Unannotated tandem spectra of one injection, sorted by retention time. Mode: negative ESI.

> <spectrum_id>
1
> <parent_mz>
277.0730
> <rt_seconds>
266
{187.0444, 999} {89.0262, 688} {115.0212, 636} {157.0353, 260} {71.0116, 201} {127.0189, 81}
{73.0303, 41} {85.0103, 41} {85.0285, 41} {113.0211, 41} {114.0242, 41} {42.9964, 20}
{59.0127, 20} {95.0183, 20} {100.0384, 20} {102.0582, 20} {113.0271, 20} {115.9665, 20}
{125.0266, 20} {130.0905, 20} {133.0285, 20} {146.0463, 20}
//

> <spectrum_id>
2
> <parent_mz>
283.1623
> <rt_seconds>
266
{130.0856, 999} {61.9864, 473} {59.0149, 16} {120.9781, 11}
//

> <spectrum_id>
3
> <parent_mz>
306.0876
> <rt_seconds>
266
{130.0872, 999} {84.0131, 128} {186.0503, 65} {61.9886, 43} {114.0257, 43} {156.0315, 43}
{186.0349, 43} {216.0545, 43} {71.0127, 22} {85.0000, 22} {113.0196, 22} {144.0292, 22}
{144.0393, 22} {246.0607, 22}
//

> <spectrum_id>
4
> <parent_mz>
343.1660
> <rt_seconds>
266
{146.0446, 999} {130.0872, 221} {102.0554, 163} {89.0289, 68} {147.0414, 68} {164.0676, 68}
{71.0127, 46} {74.0244, 46} {281.1374, 46} {283.1601, 46} {283.2641, 46} {59.0095, 23}
{96.0070, 23} {103.0500, 23} {113.0241, 23} {129.0971, 23}
//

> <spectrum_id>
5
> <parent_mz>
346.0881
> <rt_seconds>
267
{88.0386, 999} {146.0837, 300} {218.0979, 200} {78.9591, 150} {59.0116, 100} {71.0116, 100}
{89.0262, 100} {343.1721, 100} {71.0483, 50} {130.0856, 50} {146.0395, 50} {164.0604, 50}
{166.0733, 50}
//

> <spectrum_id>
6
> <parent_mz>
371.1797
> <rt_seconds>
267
{88.0399, 999} {146.0837, 467} {146.0463, 374} {147.0465, 374} {218.1041, 374} {240.0758, 374}
{71.0116, 187} {130.0840, 187} {146.0735, 187} {210.0616, 187} {59.0116, 93} {99.0459, 93}
{102.0526, 93} {114.0257, 93} {120.0125, 93} {130.0921, 93} {131.0844, 93} {147.0601, 93}
{148.0398, 93} {187.0367, 93} {187.0482, 93} {191.0474, 93}
//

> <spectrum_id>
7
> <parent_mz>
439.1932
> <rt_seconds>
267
{218.1041, 999} {88.0412, 431} {146.0854, 108} {71.0116, 32} {219.1096, 18}
//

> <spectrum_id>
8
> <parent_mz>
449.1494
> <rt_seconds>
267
{218.0999, 999} {247.0624, 376} {348.1041, 305} {88.0412, 164} {146.0803, 100} {142.0495, 81}
{217.0512, 81} {145.0292, 65} {83.0166, 49} {228.0639, 49} {59.0181, 32} {85.0103, 32}
{100.0384, 32} {130.0889, 32} {187.0367, 32} {318.0941, 32} {330.0966, 32} {71.0151, 16}
{101.0218, 16} {116.0664, 16} {146.0412, 16} {146.0956, 16}
//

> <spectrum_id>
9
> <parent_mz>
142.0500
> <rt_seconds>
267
{59.0127, 999} {60.0176, 999} {41.9962, 500} {58.0303, 500}
//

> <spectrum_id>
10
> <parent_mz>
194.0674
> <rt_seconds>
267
{41.0140, 999} {133.0513, 999} {149.0538, 999} {158.8437, 999}
//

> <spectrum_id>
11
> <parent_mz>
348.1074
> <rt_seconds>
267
{146.0464, 999} {217.0513, 109} {102.0540, 87} {130.0889, 87} {85.0142, 44} {145.0310, 44}
{157.0284, 44} {187.0330, 44} {247.0669, 44} {74.0256, 22} {100.0357, 22} {126.9065, 22}
{127.0126, 22} {130.0793, 22} {145.0191, 22} {154.0510, 22} {168.0439, 22} {217.0658, 22}
//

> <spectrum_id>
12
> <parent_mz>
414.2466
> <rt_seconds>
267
{414.2442, 999} {130.0873, 393} {217.0554, 115} {283.1555, 115} {120.0111, 58} {146.0362, 58}
{166.0553, 58} {218.1001, 58} {297.1201, 58} {410.1248, 58}
//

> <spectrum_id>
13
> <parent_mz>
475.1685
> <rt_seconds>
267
{218.1042, 999} {88.0387, 215} {146.0787, 53} {348.0991, 53} {142.0546, 26} {145.0327, 26}
{187.0464, 26} {219.1160, 26} {228.0768, 26} {247.0515, 26} {247.0625, 26} {449.1573, 26}
{71.0092, 13} {85.0065, 13} {130.0889, 13} {154.0441, 13} {449.1692, 13}
//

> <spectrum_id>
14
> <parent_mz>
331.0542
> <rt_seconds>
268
{146.0481, 999} {102.0583, 295} {84.0466, 80} {58.0281, 64} {187.0445, 64} {43.0185, 48}
{74.0268, 48} {217.0534, 32} {71.0116, 16} {88.0387, 16} {89.0196, 16} {100.0371, 16}
{115.0212, 16} {116.0301, 16} {146.0820, 16} {147.0432, 16} {148.0451, 16} {157.0284, 16}
//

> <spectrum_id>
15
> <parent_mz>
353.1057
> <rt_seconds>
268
{130.0841, 999} {146.0447, 551} {132.0127, 309} {59.0160, 282} {131.0925, 282} {132.0935, 282}
{100.0385, 226} {102.0526, 169} {119.0340, 169} {60.0154, 113} {89.0223, 113} {101.0275, 113}
{121.0415, 113} {56.0196, 56} {74.0196, 56} {90.0287, 56} {102.0200, 56} {119.0417, 56}
{120.0341, 56} {177.9977, 56} {225.0565, 56}
//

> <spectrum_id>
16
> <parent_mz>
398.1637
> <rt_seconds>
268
{146.0447, 999} {218.1021, 682} {88.0387, 637} {146.0871, 210} {102.0540, 171} {187.0426, 68}
{130.0857, 61} {71.0140, 49} {157.0301, 29} {169.0308, 29} {277.0694, 29} {71.0519, 20}
{74.0256, 20} {115.0167, 20} {115.0257, 20} {145.0310, 20} {147.0500, 20} {219.1014, 20}
//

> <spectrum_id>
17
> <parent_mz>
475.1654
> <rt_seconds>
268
{218.1021, 999} {88.0400, 565} {71.0175, 51} {146.0804, 51} {459.2038, 51} {130.0809, 17}
{204.0146, 17} {218.0233, 17} {219.1097, 17} {288.0711, 17} {306.0879, 17} {459.2219, 17}
//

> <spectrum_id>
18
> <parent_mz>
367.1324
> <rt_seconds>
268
{146.0463, 999} {102.0540, 137} {187.0405, 33} {58.0313, 29} {74.0219, 29} {43.0176, 22}
{115.0182, 22} {277.0715, 21} {157.0336, 13} {71.0163, 12}
//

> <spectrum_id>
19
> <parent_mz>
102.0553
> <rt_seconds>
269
{43.0194, 999}
//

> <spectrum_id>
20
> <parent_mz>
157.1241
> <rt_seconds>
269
{59.0138, 999}
//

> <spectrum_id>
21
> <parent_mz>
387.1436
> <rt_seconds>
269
{218.0999, 999} {88.0373, 966} {146.0429, 535} {146.0871, 341} {71.0104, 74} {102.0540, 74}
{58.0292, 37} {74.0232, 37} {79.9410, 37} {116.0694, 37} {164.0730, 37} {219.1055, 37}
{240.0824, 37} {343.2111, 37} {43.0185, 18} {44.0140, 18} {84.0466, 18} {89.0408, 18}
{99.0389, 18} {113.0346, 18} {130.0840, 18} {130.0937, 18}
//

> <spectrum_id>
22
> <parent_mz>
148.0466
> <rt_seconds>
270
{47.0023, 999}
//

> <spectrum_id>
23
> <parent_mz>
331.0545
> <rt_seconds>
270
{146.0480, 999} {102.0583, 236} {58.0292, 77} {74.0244, 39} {84.0414, 39} {43.0176, 26}
{71.0092, 26} {130.0953, 26} {83.0115, 13} {85.0116, 13} {88.0399, 13} {89.0209, 13}
//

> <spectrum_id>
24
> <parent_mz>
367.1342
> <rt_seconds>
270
{146.0463, 999} {102.0554, 195} {74.0232, 41} {43.0185, 31} {187.0406, 31} {115.0212, 28}
{58.0313, 26} {84.0479, 15} {277.0739, 13} {169.0307, 13}
//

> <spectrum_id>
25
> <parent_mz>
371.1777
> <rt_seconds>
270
{146.0463, 999} {102.0540, 145} {88.0426, 48} {218.0979, 33} {74.0220, 25} {146.0871, 25}
{150.0194, 25} {187.0367, 25} {187.0482, 25} {58.0324, 17} {59.0127, 17} {84.0440, 17}
{113.0271, 17} {115.0242, 17} {147.0567, 17} {169.0325, 17} {240.0693, 17} {277.0599, 17}
{277.0739, 17}
//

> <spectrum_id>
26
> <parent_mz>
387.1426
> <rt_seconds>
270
{88.0386, 999} {218.1020, 782} {146.0480, 728} {146.0871, 316} {102.0540, 60} {71.0116, 30}
{71.0518, 30} {74.0244, 30} {138.0158, 30} {240.0758, 30} {285.0762, 30} {387.1391, 30}
{44.0131, 15} {59.0116, 15} {84.0453, 15} {101.0232, 15} {103.0543, 15} {110.0223, 15}
{131.0892, 15} {147.0465, 15} {174.9959, 15} {187.0425, 15}
//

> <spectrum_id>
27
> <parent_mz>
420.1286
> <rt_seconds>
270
{199.0338, 999} {124.9999, 316} {78.9628, 155} {88.0399, 93} {59.0160, 62} {146.0463, 62}
{152.9959, 62} {192.0509, 62} {154.0440, 31} {171.0021, 31} {200.0342, 31}
//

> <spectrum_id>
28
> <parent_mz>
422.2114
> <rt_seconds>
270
{201.1207, 999} {199.0378, 246} {125.0015, 98} {130.0873, 98} {88.0333, 49} {146.0412, 49}
{157.1304, 49} {218.0999, 49}
//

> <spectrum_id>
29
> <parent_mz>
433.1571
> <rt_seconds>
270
{433.1557, 999} {113.0749, 749} {74.0220, 500} {196.0419, 500} {389.1766, 500} {83.0141, 250}
{130.0841, 250} {145.0225, 250} {177.0727, 250} {187.0540, 250} {196.0498, 250} {209.0792, 250}
{225.0691, 250} {240.0780, 250} {244.0480, 250} {264.0257, 250} {271.0955, 250} {296.0891, 250}
{313.1117, 250} {323.1362, 250} {335.1065, 250} {341.1552, 250}
//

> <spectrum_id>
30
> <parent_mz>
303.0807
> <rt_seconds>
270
{88.0373, 999} {61.9908, 799} {146.0837, 799} {218.0999, 599} {71.0151, 200} {99.0487, 200}
{146.0650, 200}
//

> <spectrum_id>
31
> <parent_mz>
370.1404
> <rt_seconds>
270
{88.0452, 999} {101.0260, 999} {130.0857, 999} {146.0463, 999} {46.9956, 666} {147.0448, 666}
{147.0550, 666} {148.0467, 666} {149.0468, 666} {304.0556, 666} {59.0138, 333} {102.0568, 333}
{149.0537, 333} {153.9899, 333} {201.1227, 333} {218.1062, 333} {288.0710, 333}
//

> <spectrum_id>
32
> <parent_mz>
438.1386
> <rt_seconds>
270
{218.1041, 999} {88.0399, 609} {146.0837, 234} {219.1055, 156} {71.0127, 29} {217.1154, 27}
{89.0435, 24} {71.0530, 23} {147.0840, 18} {217.0595, 18}
//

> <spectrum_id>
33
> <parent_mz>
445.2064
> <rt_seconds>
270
{218.1062, 999} {88.0386, 153} {146.0803, 147} {226.0884, 27} {219.1096, 20} {401.1902, 20}
{129.0524, 14} {199.0398, 14} {315.0815, 14} {401.1733, 14}
//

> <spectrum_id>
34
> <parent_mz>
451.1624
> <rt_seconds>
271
{218.0979, 999} {249.0586, 257} {184.0052, 193} {350.1073, 193} {142.0495, 129} {145.0292, 129}
{217.0367, 129} {248.0683, 129} {88.0412, 64} {100.0384, 64} {130.0824, 64} {144.0477, 64}
{144.0579, 64} {147.0380, 64} {168.0438, 64} {189.0406, 64} {218.0543, 64} {219.1034, 64}
{221.9558, 64} {226.0800, 64} {228.0618, 64} {230.0587, 64}
//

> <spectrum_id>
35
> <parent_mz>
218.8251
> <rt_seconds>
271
{147.0890, 999} {88.0399, 905} {71.0506, 844} {72.0549, 838} {89.0447, 584} {44.0158, 409}
{146.0870, 271} {42.0007, 246} {100.0510, 235} {71.0162, 219} {99.0472, 199} {59.0181, 135}
{72.0168, 135} {116.0693, 81} {117.0751, 81} {45.0171, 54} {60.0165, 54} {99.0668, 54}
{130.0615, 54} {144.0493, 54} {42.9982, 27} {59.0224, 27}
//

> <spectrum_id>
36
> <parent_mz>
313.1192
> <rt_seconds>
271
{146.0853, 999} {88.0385, 359} {89.0235, 144} {91.0193, 72} {99.0458, 72} {116.0693, 72}
{130.0856, 72} {171.0056, 72} {218.0977, 72} {296.0865, 72}
//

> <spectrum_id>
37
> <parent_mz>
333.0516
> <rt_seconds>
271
{146.0428, 999} {102.0539, 749} {74.0255, 500} {164.0693, 500} {58.0249, 250} {94.9237, 250}
{96.0070, 250} {112.9807, 250} {130.0824, 250} {153.9898, 250} {253.2135, 250}
//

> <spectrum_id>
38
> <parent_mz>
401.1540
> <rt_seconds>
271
{218.0998, 999} {88.0385, 547} {146.0853, 301} {146.0496, 231} {102.0539, 93} {130.0920, 93}
{160.0571, 93} {181.0493, 93} {116.0300, 47} {116.0769, 47} {130.0807, 47} {144.0392, 47}
{163.0360, 47} {180.0241, 47}
//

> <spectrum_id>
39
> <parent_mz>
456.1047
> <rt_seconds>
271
{348.1065, 999} {247.0622, 857} {449.1448, 351} {218.1081, 246} {187.0404, 228} {88.0425, 182}
{142.0528, 182} {228.0680, 182} {145.0308, 137} {199.0357, 137} {217.0614, 137} {349.1061, 137}
{85.0103, 91} {100.0412, 91} {119.0324, 91} {166.0496, 91} {174.0546, 91} {217.0365, 91}
{314.1217, 91} {318.1014, 91} {449.1805, 91} {247.0379, 90}
//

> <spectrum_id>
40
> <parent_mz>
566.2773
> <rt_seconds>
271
{218.0998, 999} {130.0856, 666} {348.1170, 666} {449.1508, 666} {88.0372, 333} {116.0708, 333}
{146.0428, 333} {178.0612, 333} {217.0490, 333} {247.0556, 333} {299.1165, 333} {301.1150, 333}
{343.1510, 333} {449.1359, 333} {524.2552, 333} {549.2288, 333}
//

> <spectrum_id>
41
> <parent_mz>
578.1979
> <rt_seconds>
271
{357.1064, 999} {313.1239, 517} {72.0084, 207} {296.0913, 207} {549.2255, 207} {566.2786, 207}
{146.0428, 103} {199.0396, 103} {271.0051, 103} {299.1286, 103} {358.1002, 103} {358.1188, 103}
{409.1375, 103} {567.2822, 103}
//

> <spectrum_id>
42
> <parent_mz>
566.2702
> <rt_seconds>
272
{218.0977, 999} {566.2786, 659} {88.0451, 99} {195.0907, 79} {549.2485, 79} {146.0836, 59}
{301.1320, 59} {549.2782, 40} {71.0139, 20} {116.0678, 20} {219.1053, 20} {256.0544, 20}
{279.1311, 20} {301.1443, 20} {343.1354, 20} {353.0368, 20} {377.1079, 20} {524.2198, 20}
{524.2714, 20} {550.2402, 20} {564.4778, 20}
//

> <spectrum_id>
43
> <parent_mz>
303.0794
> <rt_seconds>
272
{88.0439, 999} {146.0871, 637} {61.9908, 379} {71.0495, 227} {147.0823, 227} {89.0461, 151}
{117.0707, 151} {147.0925, 151} {71.0116, 76} {72.0121, 76} {72.0490, 76} {99.0025, 76}
{99.0417, 76} {100.0454, 76} {116.0664, 76} {218.1124, 76} {219.1720, 76}
//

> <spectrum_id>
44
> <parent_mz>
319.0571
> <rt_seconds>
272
{88.0386, 999} {146.0837, 527} {61.9919, 299} {148.0450, 226} {46.9956, 213} {218.0979, 168}
{130.0889, 101} {59.0116, 67} {98.0277, 67} {157.0371, 67} {48.9891, 34} {71.0139, 34}
{71.0471, 34} {72.9895, 34} {100.0033, 34} {100.0412, 34} {115.0242, 34} {177.0092, 34}
{188.0412, 34} {217.0533, 34} {218.0543, 34}
//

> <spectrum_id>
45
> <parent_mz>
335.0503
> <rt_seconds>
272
{148.0433, 999} {46.9956, 619} {100.0398, 233} {88.0426, 175} {102.0597, 117} {146.0786, 117}
{68.9907, 58} {114.0182, 58} {146.0446, 58} {164.0658, 58} {218.0937, 58}
//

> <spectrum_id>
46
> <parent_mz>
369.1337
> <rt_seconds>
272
{148.0450, 999} {46.9956, 514} {100.0384, 249} {59.0160, 192} {119.0325, 166} {89.0236, 82}
{101.0260, 72} {146.0480, 63} {83.0141, 36} {147.0499, 32} {142.0529, 25} {58.0281, 13}
{71.0127, 13} {116.0315, 13}
//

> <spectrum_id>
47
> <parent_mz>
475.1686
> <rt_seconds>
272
{218.1041, 999} {88.0399, 349} {146.0786, 116} {219.1075, 37} {459.1825, 29} {71.0104, 22}
{71.0495, 15} {142.0546, 15} {240.0845, 15} {348.0989, 15} {348.1225, 15} {377.0999, 15}
{475.1692, 15}
//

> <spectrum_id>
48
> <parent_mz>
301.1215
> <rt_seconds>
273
{130.0889, 999} {148.0416, 548} {46.9966, 329} {46.9908, 110} {78.9179, 110} {88.0347, 110}
{88.0439, 110} {100.0454, 110} {116.0437, 110} {203.0803, 110}
//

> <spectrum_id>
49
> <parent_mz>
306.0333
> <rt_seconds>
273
{46.9975, 999} {114.0257, 500} {130.0840, 500} {148.0347, 500} {59.0106, 250} {71.0127, 250}
{84.0118, 250} {84.9974, 250} {88.0360, 250} {100.0370, 250} {144.0359, 250} {146.0854, 250}
{148.0399, 250} {156.0245, 250} {186.0426, 250} {191.0668, 250} {197.9826, 250} {229.9756, 250}
//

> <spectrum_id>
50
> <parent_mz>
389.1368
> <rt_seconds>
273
{88.0412, 999} {218.1020, 905} {146.0854, 661} {148.0467, 206} {74.0280, 124} {115.0227, 124}
{240.0824, 124} {59.0160, 82} {116.0331, 82} {160.0572, 82} {288.0995, 82} {41.9943, 41}
{71.0116, 41} {85.0116, 41} {124.0372, 41} {138.0207, 41} {145.0343, 41} {160.0679, 41}
{168.0438, 41} {186.0541, 41} {188.1067, 41} {204.0487, 41}
//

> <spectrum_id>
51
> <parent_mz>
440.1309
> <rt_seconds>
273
{219.1055, 999} {218.1020, 740} {88.0386, 710} {89.0421, 170} {146.0871, 161} {147.0840, 138}
{199.0358, 58} {71.0127, 35} {220.1133, 19} {71.0506, 15} {78.9628, 11} {185.0550, 11}
//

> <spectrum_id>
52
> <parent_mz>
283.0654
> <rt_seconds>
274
{61.9885, 999} {45.9934, 19} {61.8028, 14} {130.0839, 14}
//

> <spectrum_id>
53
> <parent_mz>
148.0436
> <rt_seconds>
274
{46.9965, 999}
//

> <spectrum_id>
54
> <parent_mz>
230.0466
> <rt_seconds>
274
{46.9946, 999} {130.0871, 216} {148.0397, 86} {96.0083, 43} {100.0369, 43}
//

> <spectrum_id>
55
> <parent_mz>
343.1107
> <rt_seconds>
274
{116.0375, 999} {160.0588, 627} {74.0219, 394} {98.0220, 158} {283.2614, 158} {72.0406, 79}
{130.0871, 79} {148.0362, 79} {150.0433, 79} {212.1008, 79} {242.1789, 79} {299.0823, 79}
//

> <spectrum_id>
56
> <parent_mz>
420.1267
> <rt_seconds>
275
{199.0337, 999} {124.9999, 210} {78.9590, 64} {152.9975, 64} {148.0449, 48} {124.9904, 32}
{171.0038, 32} {200.0400, 32} {201.0429, 32} {395.0584, 32} {61.9885, 16} {88.0372, 16}
{149.0484, 16} {174.0695, 16} {304.0677, 16} {330.0990, 16}
//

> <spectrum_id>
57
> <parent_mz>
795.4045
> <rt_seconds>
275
{765.3841, 999} {199.0377, 768} {124.9983, 307} {623.3098, 307} {766.3874, 307} {777.3727, 307}
{777.4119, 307} {795.4114, 307} {751.4612, 154} {765.3297, 154}
//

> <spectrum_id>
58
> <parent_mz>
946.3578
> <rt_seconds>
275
{946.3568, 999} {765.3608, 101} {199.0277, 51} {199.0436, 51} {742.1112, 51} {765.3997, 51}
{777.3610, 51} {795.3877, 51} {796.4025, 51} {885.9210, 51} {886.9711, 51}
//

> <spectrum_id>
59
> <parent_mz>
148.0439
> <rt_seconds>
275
{46.9965, 999}
//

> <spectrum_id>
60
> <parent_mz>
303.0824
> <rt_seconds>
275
{88.0438, 999} {61.9885, 500} {80.9151, 500} {99.9217, 250} {130.0856, 250} {141.9339, 250}
{146.0802, 250} {172.0712, 250}
//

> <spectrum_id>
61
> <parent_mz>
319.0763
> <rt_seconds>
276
{46.9956, 999} {148.0466, 872} {88.0425, 313} {100.0398, 118} {61.9908, 71} {130.0840, 71}
{146.0802, 71} {218.1060, 71} {114.0211, 47} {188.0391, 47} {44.0140, 24} {74.0219, 24}
{89.0209, 24} {98.0220, 24} {130.0952, 24} {146.0887, 24} {150.0451, 24} {187.0404, 24}
{188.0603, 24}
//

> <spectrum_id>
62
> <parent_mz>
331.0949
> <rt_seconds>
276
{116.0360, 999} {74.0243, 620} {148.0449, 394} {160.0642, 364} {72.0430, 259} {98.0234, 207}
{146.0870, 104} {59.0105, 52} {88.0386, 52}
//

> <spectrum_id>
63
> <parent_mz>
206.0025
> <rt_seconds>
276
{74.0256, 999} {98.0235, 774} {46.9965, 558} {41.9970, 103} {98.0596, 52} {116.0300, 52}
//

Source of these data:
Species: Homo sapiens
Mass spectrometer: ABI Sciex 6600 TripleTOF
This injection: material: Cultured cells; genotype: circLARP2 knockout; strain: PLC/PRF/5 (PLC) hepatocellular carcinoma cell line; chromatography: HILIC; ACQUITY UPLC BEH Amide (100 x 2.1mm,1.7um)
Study: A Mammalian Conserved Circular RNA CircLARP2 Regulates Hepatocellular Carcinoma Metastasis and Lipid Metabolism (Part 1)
